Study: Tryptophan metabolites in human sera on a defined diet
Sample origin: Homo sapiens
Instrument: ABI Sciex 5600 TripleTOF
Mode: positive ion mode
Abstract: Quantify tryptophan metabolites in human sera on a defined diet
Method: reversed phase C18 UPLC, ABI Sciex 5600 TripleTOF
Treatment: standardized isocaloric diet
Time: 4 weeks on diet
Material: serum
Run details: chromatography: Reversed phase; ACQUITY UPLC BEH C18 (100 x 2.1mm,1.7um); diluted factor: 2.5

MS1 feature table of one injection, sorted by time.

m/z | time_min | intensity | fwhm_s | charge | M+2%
378.347 | 17.29 | 1.0e2 | 18 | - | -
67.033 | 17.33 | 8.9e2 | 18 | - | -
377.349 | 17.33 | 3.6e2 | 18 | - | -
487.459 | 17.33 | 3.5e2 | 12 | - | -
123.110 | 17.33 | 2.3e2 | 18 | - | -
417.350 | 17.33 | 1.8e2 | 25 | - | -
61.044 | 17.33 | 1.6e2 | 62 | - | -
256.258 | 17.33 | 1.5e2 | 18 | - | -
188.074 | 17.33 | 1.4e2 | 23 | - | -
118.097 | 17.33 | 1.3e2 | 80 | - | -
99.977 | 17.33 | 1.1e2 | 92 | - | -
270.309 | 17.33 | 9.9e1 | 37 | - | -
297.314 | 17.33 | 8.0e1 | 14 | - | -
97.961 | 17.33 | 8.0e1 | 25 | - | -
365.182 | 17.37 | 1.4e2 | 16 | - | -
160.633 | 17.40 | 6.3e2 | 9 | - | -
461.380 | 17.40 | 3.0e2 | 30 | - | -
352.332 | 17.40 | 2.6e2 | 18 | - | -
350.298 | 17.40 | 1.6e2 | 23 | - | -
295.186 | 17.40 | 1.2e2 | 60 | - | -
311.330 | 17.44 | 9.4e2 | 23 | 1 | -
293.317 | 17.44 | 6.3e2 | 28 | - | -
469.374 | 17.44 | 5.9e2 | 14 | - | -
450.421 | 17.44 | 2.3e2 | 37 | - | -
448.398 | 17.44 | 2.2e2 | 34 | - | -
464.343 | 17.44 | 1.8e2 | 44 | - | -
283.205 | 17.44 | 1.8e2 | 46 | - | -
338.236 | 17.44 | 1.7e2 | 18 | - | -
283.172 | 17.48 | 1.1e3 | 9 | - | -
311.273 | 17.48 | 7.9e2 | 9 | - | -
373.256 | 17.48 | 7.7e2 | 9 | - | -
301.286 | 17.48 | 4.1e2 | 9 | - | -
439.393 | 17.48 | 4.0e2 | 11 | - | -
487.412 | 17.48 | 3.9e2 | 16 | - | -
360.339 | 17.48 | 2.8e2 | 16 | - | -
198.205 | 17.48 | 2.5e2 | 9 | - | -
184.187 | 17.48 | 2.5e2 | 9 | - | -
262.179 | 17.48 | 2.4e2 | 18 | - | -
240.261 | 17.48 | 2.1e2 | 9 | - | -
170.171 | 17.48 | 2.1e2 | 9 | - | -
301.177 | 17.48 | 2.0e2 | 62 | - | -
319.300 | 17.48 | 1.6e2 | 23 | - | -
485.381 | 17.48 | 1.5e2 | 32 | - | -
151.163 | 17.48 | 1.2e2 | 16 | - | -
397.230 | 17.48 | 1.1e2 | 28 | - | -
401.390 | 17.52 | 1.4e3 | 16 | 1 | -
270.311 | 17.52 | 9.7e2 | 12 | - | -
427.299 | 17.52 | 6.6e2 | 14 | - | -
491.432 | 17.52 | 4.7e2 | 46 | 1 | -
351.329 | 17.52 | 3.3e2 | 30 | - | -
123.127 | 17.52 | 2.3e2 | 12 | - | -
165.180 | 17.52 | 1.7e2 | 11 | - | -
156.154 | 17.52 | 1.3e2 | 9 | - | -
271.220 | 17.52 | 1.3e2 | 46 | - | -
115.086 | 17.52 | 1.0e2 | 7 | - | -
489.417 | 17.56 | 9.6e2 | 16 | - | -
95.093 | 17.56 | 7.2e2 | 9 | - | -
467.430 | 17.56 | 6.9e2 | 12 | - | -
352.219 | 17.56 | 4.7e2 | 14 | - | -
163.165 | 17.56 | 4.0e2 | 12 | - | -
199.189 | 17.56 | 3.9e2 | 9 | - | -
455.393 | 17.56 | 3.8e2 | 21 | - | -
185.173 | 17.56 | 3.8e2 | 9 | - | -
171.156 | 17.56 | 3.5e2 | 18 | - | -
135.129 | 17.56 | 3.3e2 | 12 | - | -
189.183 | 17.56 | 3.3e2 | 9 | - | -
149.146 | 17.56 | 3.2e2 | 12 | - | -
177.182 | 17.56 | 3.1e2 | 9 | - | -
153.142 | 17.56 | 2.9e2 | 21 | - | -
157.138 | 17.56 | 2.8e2 | 12 | - | -
181.177 | 17.56 | 2.5e2 | 16 | - | -
167.160 | 17.56 | 2.5e2 | 11 | - | -
293.212 | 17.56 | 2.4e2 | 23 | - | -
139.124 | 17.56 | 2.3e2 | 25 | - | -
465.406 | 17.56 | 2.3e2 | 21 | - | -
143.120 | 17.56 | 2.1e2 | 12 | - | -
129.102 | 17.56 | 1.8e2 | 11 | - | -
431.402 | 17.56 | 1.6e2 | 32 | - | -
475.397 | 17.56 | 1.6e2 | 23 | - | -
195.194 | 17.56 | 1.5e2 | 16 | - | -
97.109 | 17.56 | 1.5e2 | 18 | - | -
383.376 | 17.56 | 8.7e1 | 21 | - | -
220.136 | 17.60 | 2.2e2 | 46 | - | -
268.137 | 17.60 | 2.0e2 | 16 | - | -
188.074 | 17.60 | 1.7e2 | 37 | - | -
296.292 | 17.60 | 1.6e2 | 21 | - | -
161.148 | 17.60 | 1.2e2 | 28 | - | -
341.200 | 17.60 | 9.6e1 | 16 | - | -
394.341 | 17.63 | 1.2e3 | 7 | - | -
359.338 | 17.63 | 6.3e2 | 28 | - | -
98.969 | 17.63 | 3.2e2 | 25 | - | -
212.188 | 17.63 | 3.0e2 | 9 | - | -
311.184 | 17.63 | 2.2e2 | 25 | - | -
199.116 | 17.63 | 1.7e2 | 23 | - | -
171.118 | 17.63 | 1.2e2 | 18 | - | -
280.266 | 17.63 | 1.1e2 | 37 | - | -
257.204 | 17.63 | 1.0e2 | 25 | - | -
164.161 | 17.63 | 1.0e2 | 18 | - | -
193.143 | 17.63 | 9.3e1 | 23 | - | -
442.355 | 17.67 | 2.3e2 | 21 | - | -
